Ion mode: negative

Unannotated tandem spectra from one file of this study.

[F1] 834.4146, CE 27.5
61.9871: 1000

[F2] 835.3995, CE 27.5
209.1182: 1000
397.1359: 189
227.1289: 144
59.0127: 93
71.0127: 84
89.0234: 75
101.0235: 59
83.0491: 58
210.1215: 49
415.1467: 49
163.1124: 44
113.0236: 35

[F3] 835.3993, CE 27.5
209.1181: 1000
397.1358: 190
227.1288: 157
71.0127: 87
59.0126: 79
89.0234: 74
101.0234: 63
210.1215: 62
415.1465: 56
83.0491: 54
163.1124: 44
113.0236: 36
125.0237: 32

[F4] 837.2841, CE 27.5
99.0442: 1000
59.0127: 858
405.1774: 825
101.0235: 492
125.0237: 407
431.0997: 365
284.0333: 280
255.0304: 274
285.0411: 259
71.0127: 241
89.0234: 224
227.0352: 199
73.0284: 127
113.0236: 115
161.0451: 96
303.1449: 90
143.0345: 85
406.1797: 83
119.0342: 70
123.0445: 65
149.0454: 56
343.1770: 51
83.0130: 50
85.0284: 49
261.1341: 42
179.0556: 41
256.0353: 34
221.0663: 32
229.0506: 32

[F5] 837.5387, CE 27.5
323.2234: 1000
277.2178: 244
291.1973: 208
197.1182: 120
324.2269: 70
253.0929: 57
309.2076: 57

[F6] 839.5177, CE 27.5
293.2128: 1000
327.2182: 715
253.0932: 356
211.1338: 137
171.1022: 126
229.1444: 97
195.1389: 79
235.0824: 75
294.2161: 68
309.2076: 58
563.3072: 58
275.2021: 57
328.2220: 53
71.0127: 52
85.0284: 52
223.1341: 50
101.0235: 48
59.0126: 46
291.1975: 45
603.4272: 44
89.0233: 38
113.0236: 31

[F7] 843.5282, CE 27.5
325.2025: 1000
307.1921: 688
209.1182: 485
185.1180: 110
197.1181: 106
127.0758: 92
289.1818: 79
171.1021: 64
326.2061: 64
153.0914: 60
308.1954: 50
517.3190: 45
238.1211: 36

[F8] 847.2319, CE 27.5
433.0781: 1000
300.0279: 680
271.0253: 360
301.0354: 357
255.0303: 181
99.0442: 136
59.0126: 124
413.1460: 118
434.0813: 84
125.0235: 68
151.0032: 63
243.0296: 57
101.0235: 51
178.9983: 34
71.0128: 32

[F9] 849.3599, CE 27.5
96.9591: 1000

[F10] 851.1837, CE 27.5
289.0725: 1000
435.0729: 892
125.0237: 598
561.1055: 476
297.0410: 397
241.0508: 360
137.0237: 354
269.0461: 324
163.0031: 250
109.0286: 225
407.0787: 186
255.0304: 175
164.0110: 173
123.0444: 170
417.0842: 169
245.0825: 149
165.0190: 148
281.0462: 140
151.0396: 137
257.0452: 133
203.0709: 126
375.0514: 124
423.0728: 117
227.0350: 112
213.0552: 104
279.0298: 103
251.0351: 102
177.0190: 100
229.0509: 100
179.0345: 97
393.0627: 96
405.0624: 93
436.0764: 88
187.0393: 87
284.0343: 84
543.0964: 84

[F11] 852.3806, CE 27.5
61.9872: 1000

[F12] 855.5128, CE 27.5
309.2077: 1000
327.2182: 978
197.1180: 434
253.0932: 416
291.1972: 269
61.9871: 262
171.1021: 248
211.1338: 227
229.1446: 125
96.9591: 109
235.0824: 100
111.0806: 94
71.0127: 84
545.2975: 83
101.0234: 82
85.0285: 77
328.2222: 68
310.2113: 67
563.3083: 60
487.3436: 59
89.0232: 50
619.4225: 50
113.0236: 42
169.1230: 37
209.1180: 36
161.0453: 35
221.1181: 35
183.1386: 31

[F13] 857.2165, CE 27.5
135.0292: 1000
463.0895: 282
257.0823: 280
75.0076: 273
187.0762: 227
300.0283: 202
393.1198: 152
271.0255: 105
301.0353: 99
275.0933: 89
231.1026: 51
215.0715: 50
89.0234: 48
255.0304: 47
227.0350: 38
464.0909: 35
213.0923: 33

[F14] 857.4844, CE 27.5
116.9276: 1000
857.4833: 767
293.2131: 709
61.9871: 668
309.2090: 651
197.1183: 450
253.0933: 367
241.1084: 289
127.8860: 145
125.0237: 139
351.3265: 139
96.9591: 132
596.4987: 131
305.6964: 129
282.0797: 126
331.0047: 126
391.1168: 125
177.1766: 114

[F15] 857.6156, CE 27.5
487.3438: 1000
488.3472: 123

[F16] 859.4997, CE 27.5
277.2177: 1000
327.2184: 705
859.4968: 493
235.0822: 360
253.0939: 311
309.2077: 182
823.5200: 131
545.2961: 127
116.9276: 124
171.1024: 112
563.3087: 94
513.3080: 86
278.2216: 66
211.1329: 62
697.8134: 55
705.5095: 53
161.0442: 47
335.9903: 47
328.2220: 46
71.0125: 45
757.7543: 45
103.0022: 42
105.9348: 42
158.9122: 41
516.1971: 40
514.1118: 37
78.1107: 35
68.9225: 33

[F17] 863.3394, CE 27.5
96.9591: 1000
79.9563: 33

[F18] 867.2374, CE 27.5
431.0988: 1000
284.0330: 549
285.0406: 504
273.0772: 423
255.0301: 418
227.0348: 298
167.0344: 268
432.1023: 104
123.0443: 87
435.1300: 77
256.0360: 60
125.0235: 56
286.0443: 40
229.0506: 34

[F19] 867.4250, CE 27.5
209.1181: 1000
397.1361: 218
227.1288: 163
71.0127: 77
89.0234: 67
101.0235: 61
83.0491: 51
415.1462: 50
210.1215: 49
163.1124: 45
379.1253: 35
125.0236: 34

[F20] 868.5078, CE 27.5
61.9872: 1000

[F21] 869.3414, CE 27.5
125.0236: 1000
581.2767: 840
699.2823: 810
417.2289: 763
137.0238: 597
161.0239: 573
289.0724: 403
579.2610: 344
869.3390: 304
96.9591: 291
109.0287: 270
245.0457: 270
123.0444: 235
177.0190: 211
149.0238: 197
269.0460: 188
743.3083: 185
717.2924: 179
151.0395: 165
165.0188: 140
175.0397: 139
582.2785: 136
700.2860: 133
163.0032: 131
205.0504: 128
331.2282: 126
203.0709: 119
163.0399: 109
83.0128: 108
133.0288: 105
245.0818: 102
164.0112: 98
187.0399: 92
429.2304: 92
121.0287: 89
287.0567: 87

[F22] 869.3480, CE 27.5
837.3214: 1000
805.2957: 537
134.0604: 229
838.3234: 196
869.3476: 190
71.0127: 159
666.2324: 133
463.0887: 131
89.0234: 122
319.1308: 120
293.0941: 104
94.0288: 95
712.2728: 91
806.2993: 87
101.0234: 80
300.0280: 77
279.1142: 60
405.1779: 60
152.0712: 57
277.0994: 57
113.0236: 52
295.1096: 52
271.0252: 51
307.1092: 51
229.0987: 48
278.1060: 48
301.1197: 47
201.1032: 46
638.2347: 44
106.0654: 42
122.0603: 42
267.1143: 42
279.0778: 41
761.3027: 38
301.0356: 37
85.0285: 36

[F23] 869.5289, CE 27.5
341.2338: 1000
225.1496: 156
171.1022: 111
193.1232: 104
342.2372: 81
243.1603: 70
97.0649: 69
291.1971: 36
96.9591: 32

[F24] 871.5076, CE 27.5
325.2025: 1000
307.1920: 796
209.1181: 492
96.9591: 360
197.1181: 131
185.1179: 112
127.0757: 92
171.1022: 78
153.0915: 71
326.2059: 71
289.1817: 63
308.1956: 58
238.1210: 41
71.0126: 33
125.0962: 33

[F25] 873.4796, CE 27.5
309.2082: 1000
873.4763: 771
253.0931: 325
291.1974: 289
197.1177: 264
116.9276: 155
163.8807: 117
552.8004: 114
120.1460: 110
96.9587: 109
61.9870: 102
277.9271: 94
264.7124: 88
98.9596: 84

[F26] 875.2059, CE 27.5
125.0236: 1000
577.1362: 728
425.0884: 668
407.0777: 560
289.0723: 520
135.0292: 389
161.0238: 323
451.1049: 213
137.0237: 205
109.0286: 176
123.0443: 149
75.0076: 145
245.0822: 144
287.0564: 133
151.0396: 128
175.0398: 124
255.0297: 110
578.1371: 99
203.0706: 90
135.0442: 86
187.0397: 85
177.0184: 75
408.0824: 75
205.0495: 74
245.0463: 74
133.0291: 73
297.0625: 71
149.0235: 66
179.0344: 66
426.0916: 64
165.0184: 57
164.0105: 56
256.0365: 52
273.0409: 52
339.0879: 48
188.0473: 46

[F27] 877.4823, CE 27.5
877.4820: 1000
255.2333: 426
197.1181: 332
71.0127: 119
89.0234: 95
101.0235: 77
179.1072: 56
69.0334: 42
113.0234: 42
85.0284: 36
87.0076: 29
161.0961: 29
241.1083: 26
256.2363: 26
97.0284: 22
397.1344: 21
125.0235: 20
73.0283: 19
119.0341: 19
151.1117: 18
83.0125: 16
221.0662: 16

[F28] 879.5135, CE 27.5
293.2129: 1000
289.1815: 576
307.1920: 550
253.0930: 229
245.1913: 111
209.1182: 97
71.0126: 81
294.2160: 76
195.1386: 64
275.2021: 60
101.0236: 59
191.1442: 58
171.1022: 49
223.1337: 49
89.0235: 44
255.2337: 44
308.1957: 43
185.1179: 42
290.1854: 42
163.1122: 38
235.0825: 38
61.9870: 35
125.0962: 34
225.1130: 34

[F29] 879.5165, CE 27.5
879.5160: 1000
80.9641: 908
225.0074: 208
94.9797: 179
79.9561: 166
164.9857: 116
71.0128: 106
148.9909: 74
152.9856: 74
78.9848: 70
134.9750: 66
87.0078: 47
106.9800: 43
85.0282: 41
101.0235: 34

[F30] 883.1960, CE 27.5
419.0416: 1000
575.0842: 780
883.1946: 606
178.9983: 590
151.0030: 577
745.1628: 332
363.0517: 228
125.0236: 221
107.0129: 215
391.0461: 209
557.0753: 169
367.0458: 148
193.0138: 147
257.0460: 133
137.0237: 123
401.0298: 117
83.0127: 115
350.0429: 112
379.0467: 110
351.0509: 109
715.1504: 108
227.0347: 106
409.0571: 103
65.0021: 98
727.1551: 98
169.0135: 95
211.0393: 95
256.0376: 95
255.0298: 87
576.0874: 87
205.0142: 85
229.0503: 85
239.0352: 84
865.1833: 84
281.0458: 81
215.0353: 80
